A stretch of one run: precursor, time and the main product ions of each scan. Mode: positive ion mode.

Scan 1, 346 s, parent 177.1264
m/z (Th):
97.0080 106.9946 125.0081 116.9806 78.9910 148.0259 59.0322 62.9878 130.0140 56.9464 72.9778 153.0047 88.9791 162.1119 134.9935 158.0106 131.0918 143.0199 120.0286 60.9710 147.0882 91.0526
RelativeIntensity:
100 62 40 37 29 7 6 5 4 4 4 3 3 3 2 2 2 2 2 1 1 1

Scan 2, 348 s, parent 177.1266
m/z (Th):
97.0080 106.9946 125.0082 116.9806 78.9910 59.0323 148.0259 62.9878 130.0140 72.9776 56.9463 153.0053 88.9793 134.9932 131.0915 162.1117 158.0105 143.0203 120.0287 147.0878 60.9708 159.1239
RelativeIntensity:
100 74 44 39 28 8 7 6 5 4 4 4 4 3 3 3 3 2 2 2 2 1

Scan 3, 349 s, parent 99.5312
m/z (Th):
60.0283 56.9463 59.0320 97.0072 55.0348 58.0472 83.0804 95.0187 74.9677 72.0712 82.0615 69.0342
RelativeIntensity:
100 62 50 18 9 7 5 5 4 4 4 2

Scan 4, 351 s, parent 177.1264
m/z (Th):
97.0079 106.9945 125.0080 116.9805 78.9910 59.0321 148.0259 62.9877 130.0140 72.9777 56.9463 153.0051 88.9790 131.0915 162.1118 134.9933 158.0103 143.0203 159.1241 120.0287 91.0527 147.0876
RelativeIntensity:
100 72 43 37 31 10 7 6 5 4 4 4 4 3 3 3 2 2 2 2 2 1

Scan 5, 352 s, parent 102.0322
m/z (Th):
60.0280 59.0324 100.0770 58.0477 55.0346 80.0286 45.0050 97.0079 56.9469 57.0509 71.0568 73.0548
RelativeIntensity:
100 40 33 22 15 10 9 9 7 6 2 2

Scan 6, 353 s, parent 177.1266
m/z (Th):
97.0079 106.9946 125.0082 116.9807 78.9910 59.0322 148.0260 130.0139 62.9878 153.0050 56.9463 72.9779 131.0915 88.9792 134.9937 158.0106 159.1246 120.0282 91.0528 143.0199 60.9708 119.0899
RelativeIntensity:
100 71 45 41 30 13 7 6 6 4 4 4 4 4 3 2 2 2 2 2 2 2

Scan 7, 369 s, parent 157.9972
m/z (Th):
56.9463 58.0475 97.0079 125.0080 106.9945 116.9806 57.0513 134.0190 113.0397 85.0617 123.1218 122.0466 99.0445 97.9917 120.0277 114.0469 102.1292 131.0914 78.9911 105.0370 60.0277 74.9676
RelativeIntensity:
100 74 56 49 25 15 15 12 11 11 9 8 8 8 8 7 7 7 7 6 5 5

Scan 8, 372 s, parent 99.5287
m/z (Th):
60.0281 56.9464 59.0320 97.0076 95.0200 80.9675 69.0457
RelativeIntensity:
100 59 45 10 4 3 2

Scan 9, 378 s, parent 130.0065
m/z (Th):
96.0096 87.0014 113.9676 105.0166 97.0290 77.9924 122.0242 88.0212 108.9612 56.9463 99.0135 94.0118 68.9827 106.0174 72.9273 74.0881 110.0235 70.0552 126.9734 111.9710 112.1034 114.9704
RelativeIntensity:
100 87 50 18 17 15 12 9 8 8 7 6 6 5 4 4 3 3 3 3 3 3

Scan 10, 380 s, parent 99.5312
m/z (Th):
60.0282 56.9464 59.0323 97.0071 55.0348 69.0230 83.0801 79.0117
RelativeIntensity:
100 69 51 8 8 7 5 2

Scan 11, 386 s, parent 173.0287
m/z (Th):
97.0079 150.0217 122.0246 132.0099 88.0112 99.0043 78.9910 125.0080 106.9947 104.0108 148.0260 130.0141 116.9808 80.9874 88.9792 120.0287 90.9754 86.0149 127.0035 117.0185 102.0142 108.9903
RelativeIntensity:
100 58 55 43 40 36 30 27 26 26 21 18 14 13 12 12 9 7 4 3 3 3

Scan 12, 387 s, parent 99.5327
m/z (Th):
60.0281 59.0323 56.9460 97.0092 83.0814 53.0172 70.0543 57.0256 61.0124 79.0491
RelativeIntensity:
100 38 32 9 4 3 3 3 3 2

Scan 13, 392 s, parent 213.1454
m/z (Th):
84.9560 150.0213 138.9978 132.0097 162.0148 158.0850 125.9916 167.0901 120.9852 122.0242 102.9720 88.0107 144.0036 131.9363 167.9585 104.0105 157.0083 131.0675 88.9504 128.9565 149.9464 140.0739
RelativeIntensity:
100 72 70 44 20 18 17 17 15 14 10 10 8 7 6 6 6 5 5 5 4 4

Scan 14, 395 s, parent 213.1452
m/z (Th):
84.9559 150.0213 138.9981 132.0098 162.0151 122.0243 125.9918 120.9855 167.0905 158.0854 102.9724 144.0037 88.0110 167.9581 88.9507 131.9363 149.0794 168.0898 146.9683 140.0734 157.0094 128.9568
RelativeIntensity:
100 86 73 46 26 26 20 18 18 17 15 12 12 9 9 7 7 6 6 6 5 5

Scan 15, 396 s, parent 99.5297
m/z (Th):
60.0281 56.9464 59.0324 97.0074 55.0340 61.0316 79.0118 74.0510 69.0216 71.0396 53.0698 45.0063 83.0815
RelativeIntensity:
100 31 28 6 6 3 3 3 2 2 2 1 1

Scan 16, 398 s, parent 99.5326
m/z (Th):
60.0280 59.0321 56.9462 55.0345 58.0472 95.0179 61.0240 57.0532 74.0509 79.0480 70.0540
RelativeIntensity:
100 36 28 6 6 3 2 2 1 1 1

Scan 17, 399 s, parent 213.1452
m/z (Th):
84.9561 150.0216 138.9982 132.0098 162.0153 167.0910 122.0243 120.9857 125.9921 158.0853 102.9721 88.0113 144.0039 88.9504 157.0094 131.9361 146.9688 140.0740 142.9917 149.0786 149.9479 128.9570
RelativeIntensity:
100 81 59 36 23 17 17 16 15 13 10 9 9 8 7 6 6 6 5 5 5 5

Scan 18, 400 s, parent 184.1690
m/z (Th):
84.9561 138.9980 98.9849 120.9855 162.0150 130.9878 97.9695 144.1462 131.9798 126.9736 69.0588 108.9610 140.9581 57.0516 55.0345 102.9717 83.0812 60.9423 137.0631 113.9672 81.0651 125.9913
RelativeIntensity:
100 70 24 24 17 16 14 13 13 11 11 10 10 10 9 9 8 8 7 7 6 6

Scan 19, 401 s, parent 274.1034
m/z (Th):
234.9570 252.9669 167.0026 229.0350 216.9471 168.9987 182.9977 226.9704 148.9922 198.9374 211.0260 208.9629 210.9581 212.9708 207.0609 193.0168 184.9767 84.9556 138.9977 206.9237 190.9521 181.0458
RelativeIntensity:
100 58 52 37 24 22 20 20 17 16 16 16 13 12 9 8 8 8 8 8 7 7

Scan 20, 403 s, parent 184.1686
m/z (Th):
84.9559 138.9978 98.9851 69.0592 130.9879 120.9859 83.0811 162.0148 131.9799 55.0347 140.9585 57.0516 108.9612 102.9718 126.9738 56.9464 157.0090 81.0648 60.9417 144.0036 144.1456 116.9712
RelativeIntensity:
100 88 29 18 17 16 16 15 14 14 13 13 13 10 10 9 9 7 7 7 7 6

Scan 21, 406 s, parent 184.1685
m/z (Th):
84.9560 138.9983 57.0516 120.9862 162.0153 130.9878 97.9693 98.9853 131.9808 83.0815 69.0590 102.9719 46.0375 113.9676 126.9743 116.9715 140.9592 157.0095 55.0344 81.0647 125.9923 108.9611
RelativeIntensity:
100 73 21 20 18 18 15 14 14 13 12 10 10 9 8 8 8 8 7 7 7 7

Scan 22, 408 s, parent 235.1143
m/z (Th):
91.0527 117.0745 95.0157 76.9984 113.0306 81.0646 212.9709 184.9773 168.9822 125.0084 194.9615 176.0213 115.0580 150.0212 106.9944 158.0115 118.0779 107.9632 217.1108 157.1089 159.1245 132.0096
RelativeIntensity:
100 50 47 30 28 19 16 14 10 8 8 7 6 6 6 5 5 5 4 4 4 4

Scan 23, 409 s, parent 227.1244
m/z (Th):
184.9770 174.9930 181.9584 166.9663 84.9560 163.9482 184.1771 202.9868 146.9683 145.9371 156.9822 180.0264 186.9727 128.9567 144.0038 138.9976 105.9371 91.0525 173.0634 123.9506 55.9152 185.9771
RelativeIntensity:
100 28 26 19 19 14 14 13 13 12 12 10 9 9 8 8 8 8 8 8 8 7

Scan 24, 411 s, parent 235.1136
m/z (Th):
91.0527 95.0157 117.0743 76.9984 113.0300 81.0646 212.9704 184.9769 150.0214 168.9827 125.0081 106.9941 176.0202 194.9742 118.0780 158.0105 97.0104 159.1242 193.0342 109.9616 57.0515 217.1108
RelativeIntensity:
100 52 43 27 20 19 18 12 11 11 9 8 8 7 7 7 5 5 5 4 4 4

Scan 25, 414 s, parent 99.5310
m/z (Th):
60.0281 56.9464 59.0322 55.0343 97.0086 58.0473 74.9673 57.0518 79.0479 53.0169
RelativeIntensity:
100 44 27 9 5 4 4 3 2 2

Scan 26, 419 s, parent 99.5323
m/z (Th):
60.0280 56.9465 59.0321 74.9674 97.0075 61.0323 80.9685 83.0799
RelativeIntensity:
100 48 27 3 3 2 2 2

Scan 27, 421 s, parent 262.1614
m/z (Th):
203.1319 91.0528 204.1350 117.0746 225.0490 79.0152 237.0962 240.9770 187.0519 190.9603 148.0264 175.1019 60.9948 222.9678 201.1167 219.1267 136.9289 84.9555 205.1295 129.0758 97.0319 193.0443
RelativeIntensity:
100 40 20 19 15 14 8 8 7 7 7 6 6 5 5 5 5 5 4 4 4 4

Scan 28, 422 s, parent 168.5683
m/z (Th):
97.0079 148.0256 130.0137 78.9911 84.9562 120.0283 138.9980 88.9790 146.9686 125.0078 111.9983 86.0150 121.0051 128.9568 127.1289 102.0149 106.9938 56.9462 114.0479 102.9913 93.9832 110.0118
RelativeIntensity:
100 54 33 27 23 20 20 18 12 11 10 9 9 8 6 6 4 4 4 4 3 3

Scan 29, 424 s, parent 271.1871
m/z (Th):
240.2379 254.2522 241.2415 226.9712 208.9622 230.9980 148.0258 130.0140 223.0810 180.0267 248.1269 190.9530 212.9706 255.2561 184.9765 144.0049 176.9806 69.0589 81.0637 72.0716 109.1029 163.1572
RelativeIntensity:
100 14 14 9 7 4 4 4 4 4 3 3 3 3 3 3 3 3 3 3 2 2

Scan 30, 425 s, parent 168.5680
m/z (Th):
97.0081 148.0256 130.0139 78.9909 120.0281 84.9560 88.9790 138.9980 125.0077 86.0148 146.9682 128.9564 111.9982 121.0047 102.9911 127.1283 102.0140 72.0715 114.0481 93.9833 81.0646 118.0399
RelativeIntensity:
100 64 43 28 27 27 22 22 13 12 10 9 9 7 7 7 5 5 4 2 2 2

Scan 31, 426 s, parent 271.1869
m/z (Th):
240.2375 254.2516 241.2408 226.9710 251.1119 130.0129 208.9634 190.9509 248.1288 212.9708 205.0722 162.0152 72.0720 148.0260 57.0511 84.9564 144.0041 213.9615 186.9749 180.0275 209.9900
RelativeIntensity:
100 18 16 13 6 5 5 5 5 5 4 4 4 4 4 3 3 3 3 3 3

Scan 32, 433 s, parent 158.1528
m/z (Th):
58.0475 56.9464 97.0078 57.0513 102.0931 125.0076 106.9946 85.0614 105.0404 46.0010 123.1224 113.0397 99.0446 122.0459 81.0648 134.0189 60.0281 116.0062 78.9909 104.0326 54.9981 135.0557
RelativeIntensity:
100 56 41 38 36 30 18 18 13 13 12 11 10 10 8 6 6 6 5 5 5 4

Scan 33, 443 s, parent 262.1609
m/z (Th):
203.1324 91.0526 117.0746 204.1348 79.0152 205.1303 219.1264 60.9953 201.1168 95.0159 237.1044 97.0326 129.0754 148.0262 130.0134 179.0964 57.0515 113.0310 190.9707 239.1533 208.9720 217.1125
RelativeIntensity:
100 37 19 19 11 5 5 5 4 4 4 4 3 3 3 3 3 3 3 3 2 2

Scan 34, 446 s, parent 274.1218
m/z (Th):
251.1118 234.9573 252.9670 233.1022 57.0514 215.0928 229.0349 248.1289 252.1158 216.9484 226.9705 211.0255 171.1458 97.1013 198.9387 235.1747 207.0609 127.1182 208.9617 84.9560 209.0667 210.9581
RelativeIntensity:
100 32 18 18 16 14 14 14 11 8 7 7 7 6 6 5 5 5 4 4 4 4

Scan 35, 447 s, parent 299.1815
m/z (Th):
251.1115 157.0684 178.0654 299.1847 240.2372 186.0625 169.0598 233.1011 215.0937 177.0581 148.0631 226.9706 274.1270 258.1239 295.1050 252.1155 91.0520 139.0577 236.9546 254.9654 203.1329 168.0521
RelativeIntensity:
100 81 70 59 40 36 17 15 14 14 12 10 9 9 9 8 8 8 8 8 8 7

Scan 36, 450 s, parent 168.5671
m/z (Th):
148.0255 130.0137 97.0079 120.0280 88.9790 78.9910 84.9562 86.0147 138.9975 127.1287 111.9984 146.9682 121.0043 128.9564 102.9912 125.0075 102.0145 162.0145 106.9944 110.0119 114.0473 93.9836
RelativeIntensity:
100 76 69 26 24 23 23 19 17 14 13 12 10 9 9 9 6 4 4 3 3 3

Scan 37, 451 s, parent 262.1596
m/z (Th):
203.1318 91.0527 204.1346 117.0741 79.0149 129.0757 60.9947 201.1163 219.1260 95.0150 97.0312 205.1284 179.0961 148.0256 118.0779 92.0562 183.0908 175.1002 165.0795 113.0300 80.9952 169.0749
RelativeIntensity:
100 37 19 17 17 7 6 5 5 4 4 4 4 3 3 3 3 3 2 2 2 2

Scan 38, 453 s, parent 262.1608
m/z (Th):
203.1319 91.0527 204.1346 117.0743 79.0149 219.1262 60.9949 129.0749 201.1158 95.0152 175.1013 205.1287 179.0967 97.0316 217.1116 105.0717 190.9666 84.9559 169.0759 193.0451 113.0298 148.0266
RelativeIntensity:
100 34 20 16 16 5 5 5 4 4 3 3 3 3 2 2 2 2 2 2 2 2

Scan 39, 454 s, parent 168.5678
m/z (Th):
97.0079 148.0264 130.0137 78.9911 84.9559 88.9794 120.0284 138.9988 86.0148 127.1287 125.0086 146.9691 111.9983 128.9567 121.0052 102.9917 102.0139 72.0717 114.0492 104.0315 55.9147 57.0511
RelativeIntensity:
100 57 39 27 23 20 19 16 11 11 10 9 9 8 6 5 4 4 3 3 3 3

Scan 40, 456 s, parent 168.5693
m/z (Th):
97.0079 148.0255 130.0138 84.9560 120.0281 78.9910 138.9977 88.9792 125.0078 146.9684 86.0149 127.1283 128.9565 121.0048 102.0143 111.9980 102.9913 114.0471 56.9464 93.0198 72.0713 93.9828
RelativeIntensity:
100 62 43 27 27 25 20 20 11 10 9 9 8 7 7 6 4 4 4 4 3 3

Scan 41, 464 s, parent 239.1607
m/z (Th):
157.0685 148.0632 200.0041 149.0307 57.0516 176.9878 139.0571 203.1322 194.9984 158.9776 195.0517 59.0321 81.0646 91.0528 150.0208 181.9935 169.0781 117.0737 143.0527 158.0683 140.9661 176.0770
RelativeIntensity:
100 22 16 10 8 8 8 8 7 6 5 4 3 3 3 3 3 2 2 2 2 2

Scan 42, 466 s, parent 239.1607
m/z (Th):
157.0685 148.0628 200.0042 203.1322 176.9885 57.0517 139.0569 158.9782 149.0309 194.9993 195.0521 91.0529 140.9666 95.0847 130.0509 69.0589 150.0220 177.0416 79.0149 218.0135 181.9933 59.0322
RelativeIntensity:
100 22 13 13 10 9 8 7 7 6 5 5 5 5 4 3 3 3 3 3 3 3

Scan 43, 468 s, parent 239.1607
m/z (Th):
157.0687 200.0042 148.0629 176.9882 194.9985 139.0570 57.0518 203.1309 158.9778 81.0644 91.0531 140.9666 59.0319 195.0521 181.9937 150.0225 166.0736 149.0307 69.0591 196.9674 177.0837 214.9794
RelativeIntensity:
100 23 21 13 12 7 7 7 6 6 5 5 5 5 5 4 4 3 3 3 3 3

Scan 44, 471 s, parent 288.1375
m/z (Th):
265.1262 247.1170 262.1432 229.1071 266.1308 69.0592 157.0688 141.1348 263.1465 71.0760 81.0648 57.0513 288.1415 121.1058 139.1184 223.0822 237.0968 55.0344 277.0962 95.0849 245.1022 209.0674
RelativeIntensity:
100 20 16 15 10 8 7 6 5 5 5 5 4 4 4 4 3 3 3 3 3 3

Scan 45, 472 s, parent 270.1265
m/z (Th):
57.0517 69.0593 184.9765 95.0849 81.0643 91.0527 268.2674 251.1208 186.9767 93.0683 130.0135 121.1058 185.9774 181.0462 248.1294 55.0342 148.0274 233.1103 223.0823 222.0705 212.9711 144.0055
RelativeIntensity:
100 92 84 69 64 56 55 50 49 47 46 46 45 44 43 42 41 37 35 35 33 33

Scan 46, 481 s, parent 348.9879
m/z (Th):
98.9848 167.0031 116.9989 69.0600 111.1195 286.9363 310.2380 57.0512 284.8975 175.0003 325.0870 182.9966 176.9968 168.9986 95.0847 139.0202 327.1212 306.9398 329.1177 71.0388 71.0756 288.9343
RelativeIntensity:
100 12 10 7 7 6 5 5 5 5 4 4 4 4 4 3 3 3 3 3 3 3

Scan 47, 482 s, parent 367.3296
m/z (Th):
349.3208 367.3311 183.1933 98.9849 350.3249 327.1201 174.9993 182.9970 184.1777 251.1210 167.0029 116.9986 268.2667 57.0514 325.0876 309.1118 148.9919 299.1531 296.9266 257.0064 97.1005 328.1259
RelativeIntensity:
100 88 81 48 25 22 9 8 8 8 8 7 6 5 5 5 4 4 4 4 3 3

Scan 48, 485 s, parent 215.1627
m/z (Th):
150.0217 125.0080 176.0211 106.9946 158.0101 166.0371 116.9807 84.9561 132.0101 97.0083 148.0259 69.0593 138.9981 122.0243 172.1775 130.0140 109.1043 88.0114 67.0421 55.0343 57.0517 104.0108
RelativeIntensity:
100 100 86 76 68 55 53 46 44 35 34 32 28 26 21 19 16 12 12 11 10 9

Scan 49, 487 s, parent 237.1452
m/z (Th):
57.0514 184.9773 212.9708 168.9822 214.9793 150.0219 194.9730 132.0099 174.9920 166.9664 198.0075 176.0212 81.0646 55.0344 158.0102 148.0249 195.0410 69.0588 83.0801 198.1929 186.0380 119.0905
RelativeIntensity:
100 94 82 74 42 39 39 36 35 33 32 28 27 25 25 23 23 21 21 21 20 19

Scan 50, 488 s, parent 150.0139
m/z (Th):
97.0096 87.0011 96.0095 106.0174 88.0019 113.9675 88.0208 115.9683 56.9463 131.9808 93.0196 78.9922 77.9924 133.9806 110.0237 99.0142 122.9690 111.0233 120.0300 124.9694 68.9828 116.9758
RelativeIntensity:
100 72 72 67 53 42 37 28 24 20 19 18 17 14 13 10 10 10 9 8 7 7

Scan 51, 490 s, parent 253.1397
m/z (Th):
84.9561 138.9983 162.0147 125.9919 186.9727 212.9708 144.0036 184.9758 57.0518 229.0347 204.9814 120.9859 98.9843 211.0245 102.9727 194.9621 157.0092 148.0267 166.9664 81.0650 59.0327 95.0843
RelativeIntensity:
100 96 90 39 35 34 27 25 24 22 21 19 16 14 13 12 10 9 9 9 9 9

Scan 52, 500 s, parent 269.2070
m/z (Th):
184.9768 166.9666 226.0011 202.9869 207.9916 269.2110 81.0649 174.9930 91.0522 109.1035 95.0856 248.1303 57.0512 105.0362 148.0256 186.9742 156.9829 144.0050 69.0592 93.0683 185.9755 223.0815
RelativeIntensity:
100 20 17 14 13 10 10 8 7 7 7 6 6 5 5 5 5 5 5 5 4 4

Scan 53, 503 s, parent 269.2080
m/z (Th):
184.9766 91.0528 166.9664 202.9874 226.0020 207.9922 57.0515 174.9927 185.9771 71.0758 95.0849 98.9850 81.0645 186.9725 121.1059 144.0048 180.0258 55.0349 69.0599 59.0324 248.1282 83.0813
RelativeIntensity:
100 23 16 13 13 13 10 8 8 7 7 7 6 5 5 5 4 4 4 4 4 4

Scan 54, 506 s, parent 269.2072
m/z (Th):
98.9851 184.9771 91.0532 226.0016 166.9663 57.0515 116.9988 202.9870 207.9925 174.9928 185.9763 69.0594 180.0256 81.0649 95.0853 130.0140 71.0755 198.0075 156.9823 138.9976 67.0427 144.0047
RelativeIntensity:
100 55 17 10 10 10 10 9 8 6 5 4 4 4 4 3 2 2 2 2 2 2

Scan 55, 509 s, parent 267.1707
m/z (Th):
98.9852 184.9769 116.9988 57.0515 91.0528 166.9666 207.9922 202.9865 226.0024 95.0856 69.0587 81.0649 174.9920 185.9780 214.9798 156.9807 248.9642 71.0762 59.0321 238.9225 55.0346 198.0085
RelativeIntensity:
100 57 14 13 11 10 8 8 7 4 4 3 3 3 3 2 2 2 2 2 2 2

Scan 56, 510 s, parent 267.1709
m/z (Th):
98.9850 184.9771 226.0018 57.0517 166.9664 116.9992 202.9874 207.9936 91.0527 95.0851 55.0346 185.9778 174.9929 214.9789 69.0588 156.9821 196.9677 138.9707 59.0324 109.1040 93.0698 231.0017
RelativeIntensity:
100 60 16 13 13 12 12 9 8 5 5 4 4 3 3 3 3 3 3 3 2 2

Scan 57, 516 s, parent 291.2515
m/z (Th):
45.0047 57.0513 89.0577 201.0958 71.0758 85.0972 222.9445 219.1806 204.9361 245.9581 184.9754 98.9853 161.1035 178.0635 251.1648 227.9512 240.9754 229.0361 179.0089 226.9703 289.1660 215.0291
RelativeIntensity:
100 98 52 50 49 34 34 23 20 18 17 14 14 14 14 13 13 12 11 11 11 10

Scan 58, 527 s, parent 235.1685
m/z (Th):
57.0515 179.1143 182.1145 173.1091 180.1169 163.0831 212.9702 184.9773 56.9463 168.9811 219.1428 191.1181 164.1031 174.9930 81.0659 107.9624 91.0524 123.0489 159.1117 175.0725 194.1132 95.0854
RelativeIntensity:
100 90 22 17 14 11 10 7 7 6 6 5 5 4 4 4 4 4 4 4 4 3

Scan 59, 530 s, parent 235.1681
m/z (Th):
163.0831 57.0514 179.1144 177.0991 195.1084 164.0866 182.1142 173.1090 180.1168 123.0494 212.9705 119.0900 121.0701 152.0535 178.1019 75.0366 58.0562 91.0529 184.9771 191.1205 95.0853 150.0214
RelativeIntensity:
100 64 50 34 24 14 11 11 7 7 7 6 6 6 6 5 4 4 4 4 3 3

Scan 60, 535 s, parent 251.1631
m/z (Th):
152.0538 161.1035 184.9770 163.0830 84.9559 120.0622 138.9983 162.0149 150.0750 186.9725 125.9921 105.0360 57.0517 162.1098 69.0590 204.9832 174.9930 166.9660 55.0344 144.0038 202.9864 81.0648
RelativeIntensity:
100 52 41 34 30 23 21 19 16 13 12 11 10 10 8 8 8 7 6 6 6 6

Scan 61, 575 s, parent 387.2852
m/z (Th):
387.2866 81.0648 167.0309 131.0076 149.0194 385.2920 95.0852 69.0593 121.1056 137.1398 82.0689 93.0690 185.0415 109.1046 107.0881 98.9860 83.0807 79.0490 55.0344 182.0995 67.0423 168.0336
RelativeIntensity:
100 13 10 8 5 4 4 3 2 2 2 1 1 1 1 1 1 1 1 1 1 1

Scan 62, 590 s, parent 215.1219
m/z (Th):
172.1777 150.0220 69.0591 84.9559 166.0366 138.9986 125.0083 55.0345 176.0208 169.9599 133.9362 57.0518 132.0098 173.1806 122.0241 74.0523 158.0098 106.9954 213.1167 95.0854 71.0763 88.0739
RelativeIntensity:
100 51 35 30 29 27 27 25 23 19 19 17 17 17 16 15 15 14 14 13 12 12

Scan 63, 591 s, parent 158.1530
m/z (Th):
58.0474 85.0610 102.1294 99.0451 123.1221 81.0652 105.0405 54.9976 59.0522 83.0446 95.0848 46.0373 56.9461 114.0470 96.0329 84.0768 83.0821 86.0655 113.0394 100.1134 69.0583 70.0543
RelativeIntensity:
100 18 18 15 12 7 7 5 5 4 4 3 3 3 3 2 2 2 2 2 2 2

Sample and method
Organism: Taonia atomaria
Instrument: LCMS-qTOF
Preparation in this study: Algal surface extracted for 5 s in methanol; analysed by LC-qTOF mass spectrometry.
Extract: methanol, 5 s surface dip
Material: algal surface extract
Title: Taonia atomaria EMPREINTES project
MassIVE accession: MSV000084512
